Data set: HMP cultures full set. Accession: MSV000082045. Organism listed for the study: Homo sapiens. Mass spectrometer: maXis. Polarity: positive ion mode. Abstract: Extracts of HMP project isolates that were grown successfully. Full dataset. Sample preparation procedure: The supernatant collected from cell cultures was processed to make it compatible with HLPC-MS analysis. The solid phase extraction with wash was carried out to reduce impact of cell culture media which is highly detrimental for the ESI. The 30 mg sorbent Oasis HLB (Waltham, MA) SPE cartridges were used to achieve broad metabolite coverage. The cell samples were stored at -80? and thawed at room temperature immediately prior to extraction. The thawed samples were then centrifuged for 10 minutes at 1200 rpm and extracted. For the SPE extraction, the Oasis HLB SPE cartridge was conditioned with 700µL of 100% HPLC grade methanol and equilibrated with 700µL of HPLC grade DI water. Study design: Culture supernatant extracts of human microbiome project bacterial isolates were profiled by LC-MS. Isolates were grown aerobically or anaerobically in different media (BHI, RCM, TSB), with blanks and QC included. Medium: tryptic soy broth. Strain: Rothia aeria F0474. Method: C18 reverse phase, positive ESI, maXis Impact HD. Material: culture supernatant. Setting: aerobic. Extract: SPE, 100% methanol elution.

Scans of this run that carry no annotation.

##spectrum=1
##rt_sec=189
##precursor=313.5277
86.0502/18
116.0131/83
117.0165/5
131.9919/6
159.9739/9
161.9864/3
177.9792/69
178.9816/7
183.0601/5
186.0125/5
187.9569/9
204.9764/6
205.9615/48
206.9613/5
255.0110/6
273.0116/100
274.0128/9
300.9928/65
301.9994/9

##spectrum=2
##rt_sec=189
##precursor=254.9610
102.9204/5
126.9915/7
127.9906/9
128.0117/7
130.0035/5
143.0052/5
152.9845/8
153.9922/18
158.9331/5
166.9797/5
172.9712/4
178.9748/9
180.9930/77
181.9759/9
190.9724/4
193.9606/5
208.9738/26
226.9780/83
227.9816/5
236.9519/8
237.9585/5
254.9582/100

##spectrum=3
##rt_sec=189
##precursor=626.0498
116.0129/14
159.9746/11
177.9778/40
183.0641/35
184.0658/5
187.9586/7
205.9618/44
206.9624/5
211.0474/74
212.0506/10
229.0490/11
273.0115/87
274.0145/11
300.9948/68
301.9977/12
326.0612/100
327.0643/17
398.0040/85
399.0059/20
483.0535/6
511.0382/20
512.0380/6

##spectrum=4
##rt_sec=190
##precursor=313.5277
86.0509/25
116.0132/57
117.9799/4
125.0376/6
131.9937/5
135.0481/3
159.9695/4
177.9781/100
178.9826/11
183.0693/4
186.0133/7
187.9591/18
189.9431/3
205.9623/55
206.9730/5
230.9794/6
270.9784/5
273.0116/88
274.0121/10
277.0873/4
300.9958/36
301.9965/7

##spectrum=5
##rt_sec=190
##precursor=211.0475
86.0500/4
97.0153/3
98.0061/3
114.0346/9
120.0253/3
121.0286/3
128.9889/4
131.0073/3
132.9973/3
138.0635/7
149.0608/3
153.9996/13
155.0061/3
155.0797/3
159.0209/3
161.9781/4
165.0805/3
166.0504/8
183.0621/7
191.1877/6
195.9979/3
211.0482/100

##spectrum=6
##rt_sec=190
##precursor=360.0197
102.9865/15
154.9997/11
156.0094/17
166.9991/13
168.0027/19
179.9999/8
181.0048/9
184.9976/7
213.9895/10
258.0322/14
270.0293/65
282.0228/42
283.0207/9
296.0317/14
297.0355/11
298.0127/9
300.0239/61
301.0294/10
314.0351/16
324.0127/20
342.0204/18
360.0199/100

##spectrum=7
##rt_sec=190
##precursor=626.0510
116.0138/27
159.9758/17
177.9785/66
183.0646/44
184.0673/8
187.9610/20
205.9625/53
206.9658/11
211.0476/61
229.0505/19
255.0067/6
273.0108/100
274.0174/16
300.9946/64
301.9940/7
302.0113/6
326.0628/59
327.0648/20
398.0038/58
399.0017/16
511.0377/20
512.0549/7

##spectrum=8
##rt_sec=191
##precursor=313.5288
80.0066/17
85.0233/12
86.0485/37
112.0442/12
116.0131/87
117.0144/23
131.9911/13
138.0080/12
149.0637/12
155.0372/12
159.9729/12
168.9780/12
177.9784/89
183.0673/26
200.0740/25
205.9610/32
258.0705/13
273.0125/100
274.0149/23
300.0114/14
300.9929/76
302.0042/20

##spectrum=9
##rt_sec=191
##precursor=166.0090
84.9152/10
91.0057/4
92.0078/3
103.0018/8
119.9942/3
120.0222/100
121.0235/6
125.0130/4
125.9248/4
139.0527/8
148.9890/3
166.0090/13

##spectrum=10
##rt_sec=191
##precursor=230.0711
86.0507/57
87.0516/3
99.0294/24
100.0341/4
132.0380/100
133.0401/9
181.0143/3
184.0849/9
230.0698/8

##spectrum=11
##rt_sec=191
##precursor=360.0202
102.9856/35
153.9929/14
156.0065/28
166.9958/14
168.0024/13
169.0123/17
182.0108/22
183.9895/12
186.0146/13
194.0069/12
195.0120/16
254.0397/17
258.0313/34
270.0261/43
282.0223/43
283.0244/24
296.0335/12
300.0258/100
301.0241/18
314.0379/12
324.0068/17
360.0221/74

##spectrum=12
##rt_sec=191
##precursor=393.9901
102.9840/16
106.9943/38
120.0212/19
144.0137/24
152.9966/17
156.0129/30
166.9979/23
168.0021/18
181.0025/15
184.9667/16
196.9839/22
258.0088/22
292.0032/20
304.0006/92
305.0025/15
315.9916/53
329.9989/27
333.9969/100
340.9488/15
347.9968/18
375.9893/39
393.9842/77

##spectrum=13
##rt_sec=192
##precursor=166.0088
84.9131/8
93.0135/7
102.9177/12
103.0024/8
106.9938/12
120.0235/100
121.0210/11
124.9877/7
130.9871/7
139.0561/6
143.9218/9
144.8810/5
148.0121/12
163.8602/10
166.0078/28

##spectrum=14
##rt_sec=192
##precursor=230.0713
86.0508/67
87.0553/3
99.0296/10
132.0390/100
181.0131/11
184.0850/7

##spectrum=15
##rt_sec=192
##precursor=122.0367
104.0006/4
105.0159/100
106.0083/5
122.0385/11

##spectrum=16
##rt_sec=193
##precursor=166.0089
84.9170/11
102.9987/7
104.9820/8
106.9982/7
120.0222/100
121.0229/15
130.9832/4
139.0569/8
149.0236/4
149.0408/5
156.8887/6

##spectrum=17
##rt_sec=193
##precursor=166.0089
84.0350/9
84.9182/32
102.9995/7
104.0072/9
113.9997/9
120.0220/100
121.0195/15
122.0221/9
122.9850/8
124.0260/6
125.9176/7
130.9861/6
135.0244/5
139.0275/5
139.0602/15
142.9905/6
143.9312/6
146.9765/5
147.0454/8
148.0076/4
148.9911/13
161.9225/5

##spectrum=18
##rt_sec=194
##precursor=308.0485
86.0561/9
94.9990/5
109.0441/4
110.0167/4
118.9889/19
121.9336/6
122.9837/28
127.0489/25
128.0545/7
136.0094/100
137.0027/10
146.9709/7
164.9782/73
176.9225/6
181.9964/76
183.0012/12
214.9666/4
234.9847/7
242.0150/4
264.0820/9
293.9700/10
305.9702/4

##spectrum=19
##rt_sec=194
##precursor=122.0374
102.9985/5
105.0173/100
122.0393/34

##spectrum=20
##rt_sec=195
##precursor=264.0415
99.0303/8
103.0036/5
120.0222/90
121.0227/6
130.9868/4
166.0094/100
167.0112/12

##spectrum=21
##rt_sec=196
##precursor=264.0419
99.0309/11
120.0223/84
121.0239/8
166.0098/100
167.0118/7
218.0527/3

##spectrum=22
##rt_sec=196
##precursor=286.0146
80.8986/10
103.0036/22
106.9953/17
111.0203/15
111.0615/13
112.0410/11
130.0146/13
138.9390/11
159.0034/16
166.9849/28
167.9889/13
184.9886/15
191.9309/13
230.9711/12
231.0047/10
237.9879/12
241.0201/17
251.0311/16
251.1023/10
260.9602/21
268.0085/13
286.0123/100

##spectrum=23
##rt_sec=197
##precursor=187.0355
111.0258/7
118.9957/7
119.9023/8
123.8860/9
131.9850/8
132.0320/15
143.0440/8
144.0162/7
147.0413/8
160.9935/8
162.8919/8
163.0399/21
164.0315/7
165.9911/10
169.0467/7
171.0304/7
173.9083/10
175.9824/6
181.0436/11
181.8663/12
184.0056/12
187.0355/100

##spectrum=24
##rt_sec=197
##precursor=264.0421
84.0019/7
102.9995/7
104.9885/6
110.0165/13
111.9329/9
119.0292/7
120.0222/98
121.0267/43
122.9484/8
150.0589/6
157.0420/7
157.0641/6
166.0102/100
181.0502/6
193.0191/8
207.0249/7
218.0556/6
226.9679/6
227.0001/6
238.9960/9
252.0372/8
252.9874/10

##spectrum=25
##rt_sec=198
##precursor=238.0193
83.9996/3
124.9267/3
148.0446/3
150.0623/3
164.8996/3
171.9488/3
175.0256/4
175.9602/3
176.0256/3
177.0246/2
177.9890/7
195.9616/3
198.0252/13
200.9124/3
206.0077/6
211.0601/5
211.9874/3
216.0005/3
220.0158/4
223.0036/4
224.9719/4
238.0193/100

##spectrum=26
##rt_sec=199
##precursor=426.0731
86.0510/9
100.9349/5
103.0034/6
109.0478/6
130.0037/6
184.0501/10
197.0446/6
212.0410/7
215.0397/100
216.0379/9
216.9154/6
249.9106/6
267.0868/5
272.9623/5
286.9221/5
301.0336/5
309.0400/21
326.9670/6
336.9639/6
392.0766/6
410.4490/8
424.0436/16

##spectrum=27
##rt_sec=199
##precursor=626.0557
86.0504/11
116.0142/24
171.9258/8
183.0653/48
187.9625/50
205.9629/100
206.9652/9
211.0490/94
212.0507/8
229.0553/14
258.9949/10
273.0146/62
300.9959/14
302.0019/8
326.0642/75
327.0536/10
398.0101/53
399.0125/9
491.4663/8
511.0428/13
520.4765/9
619.1583/9

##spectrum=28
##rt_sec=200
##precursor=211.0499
86.0506/13
98.0094/4
108.0308/2
110.0225/3
114.0372/2
114.9945/2
135.0286/2
135.0529/2
138.0663/2
138.9368/2
140.0775/2
145.9311/3
149.0170/2
154.0039/4
155.0925/3
164.9389/2
166.0528/2
167.9963/2
180.9546/5
183.0686/6
186.8927/2
211.0487/100

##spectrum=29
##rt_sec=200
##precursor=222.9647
79.9800/16
118.9803/10
120.0246/18
125.0369/11
161.8182/11
162.8968/13
163.0073/10
168.9527/13
187.9775/14
190.9156/56
194.9254/16
198.8965/8
200.8631/8
206.0225/12
206.9319/7
208.8987/19
208.9189/29
209.8568/12
222.9635/100

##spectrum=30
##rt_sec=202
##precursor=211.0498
80.0049/2
86.0525/12
98.0098/7
105.9846/2
107.0042/2
110.0182/2
114.0328/1
125.9331/2
137.9924/2
138.0652/2
143.9341/2
154.0004/2
155.0829/1
156.0046/2
165.0434/1
166.0443/2
166.9545/2
178.9807/2
183.0699/6
187.0106/2
192.8341/2
211.0508/100

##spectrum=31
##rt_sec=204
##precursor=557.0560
86.0512/7
125.9977/10
170.0401/8
229.0477/5
263.0273/24
264.0245/9
295.0378/56
296.0373/9
359.9595/4
360.0367/100
361.0385/22
377.9948/3
392.0406/8
398.1228/3
418.0480/4
457.4998/4
477.9411/3
516.3578/3
543.0087/6
554.5427/3
555.5206/7
557.0539/5

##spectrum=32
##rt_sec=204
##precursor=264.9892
84.9155/79
120.0188/76
132.9971/45
176.0277/58
191.0082/76
196.9059/100
198.0364/33
222.9597/52
252.8965/70

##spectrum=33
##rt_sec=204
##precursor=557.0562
125.9965/10
144.0138/5
170.0318/7
229.0405/7
258.8979/6
263.0222/20
264.0055/5
264.0229/6
279.9838/7
295.0368/78
296.0371/9
297.0456/9
306.7159/6
326.0693/8
360.0361/100
361.0414/14
375.9483/5
392.0546/9
430.4128/7
496.0006/5
499.0138/5
555.5313/8

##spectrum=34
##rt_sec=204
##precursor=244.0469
85.0205/11
86.0447/8
98.0115/28
113.0031/100
120.0225/8
121.0431/7
132.0424/9
139.0166/7
145.0070/7
153.0370/7
164.9581/8
181.0160/45
185.0080/10
196.9230/15
197.0478/12
198.0086/9
198.0557/9
201.9298/8
204.9054/8
217.0494/19
225.0703/7
229.0025/9

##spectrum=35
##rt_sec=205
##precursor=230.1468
85.0546/7
86.0533/10
105.0162/4
109.0471/3
114.0311/6
115.0415/4
125.0136/4
130.0283/7
140.9202/4
164.9348/4
174.9590/5
194.0696/6
202.9333/4
205.9926/4
208.9966/7
212.8652/6
230.1487/100

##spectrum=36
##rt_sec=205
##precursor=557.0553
86.0530/14
112.9823/9
120.0252/12
181.0545/22
198.0202/9
217.0169/9
221.9675/9
263.0225/23
294.9534/11
295.0375/74
316.9543/9
330.3820/9
360.0339/100
361.0352/14
385.8673/9
389.0122/13
397.9279/9
456.9843/11
499.6058/9
499.9244/9
554.0933/9
555.5063/12

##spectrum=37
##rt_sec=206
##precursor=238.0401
119.0282/5
121.0107/10
121.0294/7
130.9334/10
136.0433/10
150.0560/8
178.0457/68
179.0461/20
179.9816/9
182.9379/8
195.8859/11
205.0014/13
238.0412/100

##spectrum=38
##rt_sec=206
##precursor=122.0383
102.9993/5
105.0186/100
122.0362/15

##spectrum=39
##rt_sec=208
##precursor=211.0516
82.0183/1
84.8978/1
84.9160/2
86.0525/18
98.0100/4
110.0041/2
125.9269/1
129.8762/2
138.0652/5
140.0789/2
143.9342/2
148.9584/1
154.0027/7
155.0035/1
155.0847/4
177.0273/1
183.0338/3
183.0636/8
183.0987/3
187.8404/2
195.9586/2
211.0526/100

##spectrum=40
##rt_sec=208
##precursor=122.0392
79.0124/14
103.0061/7
105.0190/100
106.9296/4
115.9620/8
122.0404/17

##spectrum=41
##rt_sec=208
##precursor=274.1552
86.0198/13
86.9827/29
88.0316/24
103.0111/13
104.0030/15
120.0071/23
149.9894/13
153.0435/14
154.0053/8
167.9599/13
181.0747/10
206.0235/8
206.9854/9
212.1482/9
226.0099/9
228.0352/16
228.0715/8
254.1186/12
255.1370/22
260.9818/8
263.0336/14
274.1519/100

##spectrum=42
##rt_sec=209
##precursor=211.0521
79.0121/4
86.0516/7
98.0113/8
98.9204/4
104.9857/3
114.0379/5
124.9744/3
125.9286/3
127.0300/5
137.0361/4
138.0636/10
140.0780/7
152.9970/4
154.0047/14
174.9496/3
183.0674/4
192.9812/3
193.9876/3
194.0320/3
195.0502/4
195.9859/5
211.0513/100

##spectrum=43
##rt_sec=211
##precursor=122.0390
79.0078/13
81.0313/12
105.0181/100
106.0216/15
122.0384/18

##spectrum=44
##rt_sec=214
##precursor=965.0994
134.0150/3
139.0506/3
146.9982/3
158.9255/3
176.9574/3
217.0990/4
280.9378/4
330.9609/17
426.9392/3
441.1857/4
444.9387/9
445.9528/6
481.1600/6
506.9170/36
507.9068/4
524.9221/3
559.3813/4
679.0315/3
863.3677/3
889.5859/4
963.1129/3
965.0994/100

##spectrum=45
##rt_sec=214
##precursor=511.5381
112.9698/10
121.0447/9
167.9429/12
184.9348/27
207.9284/11
214.8973/10
218.0198/12
229.8625/9
243.9410/10
248.9525/9
256.9633/10
261.9146/12
269.9473/9
278.9182/29
282.9952/13
376.9261/9
480.8845/19
500.0328/100
500.5342/32
501.0354/27
501.5910/17
511.5366/10

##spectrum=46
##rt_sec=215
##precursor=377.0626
84.0368/6
86.0646/9
119.0156/8
120.0244/8
120.0380/6
145.0146/7
157.9199/7
196.9255/7
211.0302/7
211.0513/7
213.9493/6
229.0609/6
242.9887/7
248.8617/6
264.0358/7
291.9253/7
295.0032/9
317.1634/9
329.8121/9
352.8146/7
360.9430/7
377.0585/100

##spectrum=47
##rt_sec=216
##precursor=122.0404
79.0149/13
103.0012/7
104.9912/4
105.0202/100
111.9850/6
122.0400/43

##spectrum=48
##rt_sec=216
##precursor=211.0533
86.0533/14
98.0117/15
109.0462/3
113.0245/2
114.0316/5
114.9971/3
138.0681/6
150.9230/3
152.9947/3
156.0871/5
166.0473/2
169.9858/5
177.0226/2
183.0745/6
185.0460/3
188.0074/4
211.0533/100

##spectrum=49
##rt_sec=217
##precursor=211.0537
80.0198/4
86.0519/27
87.0547/8
94.0196/4
98.0108/4
126.0271/6
127.0300/5
127.9916/4
138.0687/15
151.9864/4
152.0010/4
153.0025/17
154.0046/22
154.9926/3
155.0871/3
161.9313/4
165.0617/4
183.0781/3
184.0728/4
186.8860/3
187.9605/4
211.0536/100

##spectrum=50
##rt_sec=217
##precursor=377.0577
91.0090/8
120.0231/21
121.0261/7
130.8275/6
131.0280/6
141.9483/6
164.0729/7
166.0144/18
170.8959/10
183.0924/9
207.9180/9
222.8151/6
230.0002/8
243.0220/9
263.0312/7
268.7632/7
281.3271/9
287.0361/6
320.9462/10
336.9276/7
350.8547/9
377.0603/100

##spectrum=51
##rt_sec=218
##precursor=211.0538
84.9159/4
86.0177/3
86.0523/17
87.0575/3
98.0130/11
130.9371/2
138.0670/7
139.0547/2
152.0064/3
154.0033/12
156.0871/2
157.0030/3
166.8911/3
183.0701/9
188.9176/3
208.9466/4
211.0538/100

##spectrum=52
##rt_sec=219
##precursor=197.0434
98.0126/6
111.0659/2
120.0352/2
131.8991/3
134.0257/3
137.0110/2
138.0441/4
144.9227/1
152.9739/5
154.0079/12
154.9070/3
155.0120/3
165.9623/3
169.0603/7
197.0442/100

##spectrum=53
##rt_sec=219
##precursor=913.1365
84.9860/7
109.0506/8
128.9961/6
135.0554/7
140.9548/20
146.9995/17
149.0667/8
158.9596/8
161.0591/6
175.0701/8
189.0829/7
191.1000/7
203.0949/13
217.1025/7
278.9892/10
405.1859/8
423.1882/69
424.1915/16
441.1890/100
442.1918/20
599.1465/18
635.1525/7

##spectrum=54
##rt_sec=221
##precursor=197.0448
98.0139/17
106.9733/5
113.0164/6
115.9056/8
120.0256/4
121.0267/3
123.0569/5
124.0503/14
126.0154/9
127.0262/3
141.0748/2
150.0743/8
152.0398/3
153.9931/5
154.0121/4
155.9697/5
169.0829/3
170.0046/5
184.9463/4
191.9720/3
197.0438/100

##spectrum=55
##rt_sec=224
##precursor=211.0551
86.0296/3
86.0538/17
98.0136/17
100.0269/4
114.0291/3
125.0153/4
126.0706/3
127.0509/5
137.0048/3
138.0721/7
139.0683/5
149.8720/3
150.0606/3
150.9614/4
152.9975/7
154.0071/11
155.0127/3
166.0426/5
167.0820/3
172.9508/4
205.9482/7
211.0558/100

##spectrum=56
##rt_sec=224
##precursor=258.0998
84.0398/6
84.9204/5
86.0535/69
87.0576/12
90.9509/5
100.9554/4
109.0473/4
127.0551/15
132.0427/100
133.0489/5
147.0470/4
171.9976/5
189.1895/5
200.9042/4
212.1163/10
213.8719/5
231.8800/4
235.8768/4
236.7396/4
238.9735/5
243.0189/5
245.9897/4

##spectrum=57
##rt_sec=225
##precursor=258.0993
86.0536/51
127.0550/14
132.0430/100
133.0447/19
212.1118/5

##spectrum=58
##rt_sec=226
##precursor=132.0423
86.0539/100
113.9005/5
115.9538/8
132.0405/21

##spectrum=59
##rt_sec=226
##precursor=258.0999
86.0534/48
87.0556/14
127.0541/30
132.0424/100
157.9477/6
171.0351/4
175.0141/4
187.9967/4
201.9414/4
208.9745/5
212.1077/5
218.9286/5
228.9636/4
232.9628/6
251.9763/4
252.9701/5

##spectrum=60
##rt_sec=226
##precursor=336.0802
95.0040/10
110.0219/7
122.9910/14
136.0168/51
137.0196/8
139.0131/10
164.8497/7
164.9839/22
167.0090/10
182.0035/100
182.0848/7
183.0038/8
190.9589/9
201.0138/10
201.0449/17
211.0554/9
213.0129/8
229.0596/9
281.9278/7
291.0927/7
324.9725/8
334.0699/7
